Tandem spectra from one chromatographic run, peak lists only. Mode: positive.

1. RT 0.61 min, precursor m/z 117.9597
58.065  1000
59.073  656
59.930  54
76.933  113
94.943  58

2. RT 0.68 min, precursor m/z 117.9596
56.965  47
57.935  170
58.065  985
58.932  258
58.942  44
58.998  704
59.073  670
59.930  455
75.935  63
75.945  96
76.933  1000
77.008  411
82.013  387
84.959  39
93.946  43
94.943  526
98.961  48
100.024  590

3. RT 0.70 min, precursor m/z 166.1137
60.055  181
60.995  79
70.065  1000
79.006  51
79.938  44
84.011  213
96.960  36
102.021  325
102.954  36
114.971  75
120.032  56
120.965  45

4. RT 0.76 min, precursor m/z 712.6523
122.926  1000
124.924  274
206.889  452
208.887  217
208.976  71
290.852  45
292.851  32

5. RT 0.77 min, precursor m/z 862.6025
122.924  1000
124.922  42
181.961  113
184.053  33
190.913  85
206.886  760
208.972  460
210.969  71
212.840  43
274.874  130
290.848  182
450.971  43
455.975  79

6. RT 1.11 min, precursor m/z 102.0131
56.965  1000
60.957  40
78.997  47
79.017  33
97.007  36

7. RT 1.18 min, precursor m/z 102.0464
56.050  94
56.965  1000
60.958  35
88.023  41
97.008  55
102.047  62

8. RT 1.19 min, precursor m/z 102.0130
56.049  134
56.964  1000
60.957  36
78.997  42
79.017  34
97.007  36

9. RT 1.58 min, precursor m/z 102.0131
56.965  1000
60.957  37
78.997  41
97.007  37

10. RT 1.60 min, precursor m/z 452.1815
190.085  54
226.088  68
360.125  164
377.149  1000
393.724  54
406.174  80
452.181  188

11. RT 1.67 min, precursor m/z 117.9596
58.065  1000
59.073  660
59.930  43
76.933  106
94.943  52

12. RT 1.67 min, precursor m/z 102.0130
56.964  1000
60.957  41
78.997  36
97.007  33

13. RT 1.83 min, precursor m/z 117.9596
58.065  1000
59.073  660
59.930  41
76.933  92
94.943  42

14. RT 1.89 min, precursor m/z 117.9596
58.065  1000
59.073  660
59.930  41
76.933  92
94.943  46

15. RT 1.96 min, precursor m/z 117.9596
58.065  1000
59.073  664
59.930  42
76.933  87
94.944  44

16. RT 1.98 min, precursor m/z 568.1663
167.070  561
175.039  148
235.075  134
253.086  69
263.070  221
280.097  85
281.081  257
295.096  85
308.067  91
308.095  68
309.076  259
313.107  321
323.091  673
325.094  107
326.078  157
340.117  427
341.101  1000
358.128  130

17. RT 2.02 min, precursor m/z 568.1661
167.070  481
175.039  143
235.075  124
263.070  227
280.097  75
281.081  269
295.096  82
308.066  81
308.095  66
309.076  235
313.107  285
323.091  597
325.094  89
326.078  120
330.133  56
340.117  361
341.101  1000
358.128  107

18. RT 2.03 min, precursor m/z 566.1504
167.070  93
173.024  140
219.757  47
267.065  204
267.960  49
269.046  58
271.095  70
284.068  781
288.691  61
299.091  1000
310.105  77
327.085  269
513.345  54

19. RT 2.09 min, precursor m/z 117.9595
58.065  1000
59.073  669
59.930  40
76.933  90
94.943  51

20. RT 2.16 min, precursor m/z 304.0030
58.065  49
91.054  33
119.049  231
130.963  64
147.044  1000
157.965  89
158.958  31
172.974  54
180.888  162
190.872  67
191.986  61
208.883  406
219.980  44
226.893  160

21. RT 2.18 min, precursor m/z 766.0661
91.054  33
119.049  37
147.044  1000
157.966  47
218.974  40
219.981  48
245.997  102
259.977  157
272.985  49
275.971  84
277.988  61
285.993  219
686.392  32

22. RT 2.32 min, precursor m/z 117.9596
58.065  1000
59.073  656
59.930  38
76.933  83
94.943  39

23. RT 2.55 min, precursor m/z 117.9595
58.065  1000
59.073  667
59.930  37
76.933  80
94.943  39

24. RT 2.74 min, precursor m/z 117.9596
58.065  1000
59.073  667
76.933  68
94.944  35

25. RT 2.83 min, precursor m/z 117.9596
58.065  1000
59.073  656
59.930  31
76.933  66
94.943  34

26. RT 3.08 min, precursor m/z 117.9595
58.065  1000
59.073  672
76.933  35

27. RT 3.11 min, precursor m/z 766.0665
119.049  71
147.044  1000
157.965  53
191.987  46
218.974  58
219.982  61
245.997  58
259.976  187
260.984  54
272.984  138
275.972  96
277.988  40
285.993  141

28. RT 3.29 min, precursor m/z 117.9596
58.065  1000
59.073  647
76.933  59
94.943  33

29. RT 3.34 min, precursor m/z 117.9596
58.065  1000
59.073  662
76.933  56
94.943  30

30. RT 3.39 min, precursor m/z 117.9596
58.065  1000
59.073  643
76.933  50

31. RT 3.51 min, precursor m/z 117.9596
58.065  1000
59.073  675
76.933  57
94.943  30

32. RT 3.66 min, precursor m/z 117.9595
58.065  1000
59.073  686
76.933  46

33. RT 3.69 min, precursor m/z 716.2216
91.055  48
93.035  87
95.050  49
106.043  74
121.066  121
125.061  55
149.062  336
153.093  120
163.041  57
163.076  37
177.057  288
179.072  39
181.089  216
191.072  42
195.067  50
209.084  233
223.038  36
223.064  1000

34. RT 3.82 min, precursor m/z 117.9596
58.065  1000
59.073  676
76.933  47

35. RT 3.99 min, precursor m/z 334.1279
70.065  49
93.070  44
97.064  39
121.065  86
122.068  53
137.023  955
138.026  665
149.059  45
166.062  32
167.066  34
177.055  199
181.086  781
182.089  1000
204.102  120
248.128  174

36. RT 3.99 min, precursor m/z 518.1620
159.006  49
189.053  46
220.075  45
220.096  215
255.803  40
355.105  54
356.112  1000
476.575  46
518.167  265

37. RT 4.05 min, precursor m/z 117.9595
58.065  1000
59.073  667
76.933  57

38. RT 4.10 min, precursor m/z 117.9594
58.065  1000
59.073  675
76.933  50

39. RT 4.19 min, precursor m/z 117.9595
58.065  1000
59.073  661
76.933  57

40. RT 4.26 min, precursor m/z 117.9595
58.065  1000
59.073  679
76.933  47

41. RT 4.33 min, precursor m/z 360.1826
117.033  109
121.028  87
145.028  660
149.059  37
167.034  766
177.054  1000
194.081  59

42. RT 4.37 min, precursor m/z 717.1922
121.029  46
137.061  71
167.036  321
175.077  53
201.057  393
210.041  53
218.083  78
244.065  108
263.073  45
265.089  185
291.070  462
297.117  291
307.101  99
308.070  75
323.096  868
325.112  214
340.123  173
351.091  1000

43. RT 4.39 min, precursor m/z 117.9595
58.065  1000
59.073  705
76.933  52

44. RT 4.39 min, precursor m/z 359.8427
91.054  56
117.033  87
121.028  80
145.028  637
149.060  32
167.034  773
177.055  1000
194.081  60

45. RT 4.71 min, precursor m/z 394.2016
107.049  423
161.981  33
177.092  64
190.086  48
191.095  521
230.118  39
240.103  73
241.110  51
258.112  45
259.158  58
270.151  42
272.132  34
287.154  1000
288.161  177

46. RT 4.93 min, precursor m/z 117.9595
58.065  1000
59.073  674
76.933  46

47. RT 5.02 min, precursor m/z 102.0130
56.965  1000
79.018  46

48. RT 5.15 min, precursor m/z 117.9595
58.065  1000
59.073  683
76.933  53

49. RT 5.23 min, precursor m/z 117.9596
58.065  1000
59.073  666
76.933  52

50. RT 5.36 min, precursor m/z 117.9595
58.065  1000
59.073  690
76.933  42

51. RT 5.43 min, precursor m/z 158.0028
53.939  66
58.065  31
60.986  91
74.937  194
75.935  167
78.997  1000
92.948  117
93.946  106
95.085  35
97.007  776
106.992  280
125.002  74
143.072  42

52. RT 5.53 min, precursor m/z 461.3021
119.049  38
121.064  275
147.080  171
148.934  30
151.075  42
163.075  122
165.091  147
181.158  30
191.107  64
225.128  91
253.123  121
256.110  33
270.125  92
285.149  1000
344.221  207

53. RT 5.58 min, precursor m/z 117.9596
58.065  1000
59.073  654
76.933  52
94.943  30

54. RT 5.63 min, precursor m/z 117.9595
58.065  1000
59.073  656
76.933  52

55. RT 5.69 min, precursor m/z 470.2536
93.883  55
161.060  70
163.077  82
164.083  157
177.092  129
179.107  1000
191.106  205
201.091  74
365.173  132

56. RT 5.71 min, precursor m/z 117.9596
58.065  1000
59.073  655
76.933  51

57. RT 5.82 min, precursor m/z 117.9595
58.065  1000
59.073  681
76.933  50

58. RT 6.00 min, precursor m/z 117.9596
58.065  1000
59.073  672
76.933  44

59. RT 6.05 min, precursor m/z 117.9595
58.065  1000
59.073  675
76.933  64
94.943  30

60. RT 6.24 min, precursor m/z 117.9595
58.065  1000
59.073  657
76.933  42

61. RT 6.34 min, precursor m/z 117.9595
58.065  1000
59.073  662
76.933  38

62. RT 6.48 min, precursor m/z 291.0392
64.068  51
84.959  63
98.975  1000
116.985  730
124.991  220
131.001  57
134.996  126
140.986  96
143.001  369
158.996  121
161.012  65
170.996  139
177.007  94
182.996  67
225.766  59

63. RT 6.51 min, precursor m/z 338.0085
119.050  407
147.045  538
175.040  592
190.063  283
211.007  318
220.991  342
221.082  899
234.970  288
235.978  451
236.986  633
237.022  410
237.994  536
240.009  358
251.002  1000
253.989  327
263.973  441
278.997  545
281.984  372

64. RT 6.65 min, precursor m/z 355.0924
131.049  93
135.044  424
145.999  44
161.059  48
201.813  46
214.873  153
225.067  65
231.242  46
237.066  67
253.061  1000
254.069  52
281.056  139
308.901  84
309.050  162

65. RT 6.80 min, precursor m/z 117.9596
58.065  1000
59.073  675
76.933  53

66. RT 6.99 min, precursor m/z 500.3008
130.152  49
163.076  57
164.084  609
165.092  146
167.071  157
177.092  476
178.100  973
191.106  91
192.079  56
222.150  845
237.174  1000
299.128  92
315.124  191
344.163  166
374.198  636
403.237  96

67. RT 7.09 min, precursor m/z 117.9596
58.065  1000
59.073  646
76.933  44

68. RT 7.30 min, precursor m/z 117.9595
58.065  1000
59.073  653
76.933  42

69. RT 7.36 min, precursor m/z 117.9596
58.065  1000
59.073  668
76.933  48

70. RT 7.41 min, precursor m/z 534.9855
190.063  67
193.087  44
221.082  1000
221.105  59
270.924  62
274.110  180
278.998  55
289.133  167
302.104  84
317.127  295

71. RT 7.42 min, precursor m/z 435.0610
190.062  65
193.086  57
205.049  77
221.081  1000
272.128  46
274.107  242
289.131  186
302.102  94
317.125  181

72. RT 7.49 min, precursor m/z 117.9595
58.065  1000
59.073  668
76.933  43

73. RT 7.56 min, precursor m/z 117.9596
58.065  1000
59.073  643
76.933  44

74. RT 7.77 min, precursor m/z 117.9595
58.065  1000
59.073  652
76.933  40

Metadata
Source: Piper fimbriulatum
Sample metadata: method: Orbitrap ID-X, LC-MS/MS
Data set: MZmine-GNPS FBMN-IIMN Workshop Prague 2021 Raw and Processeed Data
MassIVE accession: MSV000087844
